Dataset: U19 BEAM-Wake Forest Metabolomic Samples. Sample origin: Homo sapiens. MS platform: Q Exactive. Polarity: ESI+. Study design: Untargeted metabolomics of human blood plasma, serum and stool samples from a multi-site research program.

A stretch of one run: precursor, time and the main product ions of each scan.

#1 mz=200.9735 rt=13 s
- MAJOR, above 30% of base peak: 143.0317
- MODERATE, 5-30%: 84.9598,112.0371,113.0210,190.9891,200.9735
- MINOR, below 5%: 141.1026,172.9783,179.9908

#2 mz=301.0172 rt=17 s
- MAJOR, above 30% of base peak: 198.9857
- MODERATE, 5-30%: 180.9749,199.9866,200.9830,210.9855,216.9959,228.9959,240.9959,301.0181
- MINOR, below 5%: 181.9756

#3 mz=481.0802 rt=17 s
- MAJOR, above 30% of base peak: 180.9749,198.9857,240.9958,301.0179
- MODERATE, 5-30%: 199.9866,210.9855,228.9959,259.0070,302.0193,303.0147

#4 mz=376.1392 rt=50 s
- MAJOR, above 30% of base peak: 376.1391
- MINOR, below 5%: 70.0652,84.0809,86.0964,127.0053,130.0504,149.9191,150.0552,161.0596,313.1354

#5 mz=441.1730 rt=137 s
- MAJOR, above 30% of base peak: 441.1730
- MODERATE, 5-30%: 70.0656,72.0811,84.0810,86.0967,114.1027,137.0605,239.0367,262.1677,279.0685

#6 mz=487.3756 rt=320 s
- MAJOR, above 30% of base peak: 487.3755
- MODERATE, 5-30%: 69.0702,81.0701,83.0856,89.0598,90.9767,93.0699,119.0859,121.0650,216.9225

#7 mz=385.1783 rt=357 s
- MAJOR, above 30% of base peak: 385.1783
- MODERATE, 5-30%: 345.2376
- MINOR, below 5%: 87.0441,346.2407

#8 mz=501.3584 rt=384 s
- MAJOR, above 30% of base peak: 501.3541
- MODERATE, 5-30%: 89.0596,90.9766,165.0917,173.0579,219.0643,264.2310,346.1009,361.7448,481.1715
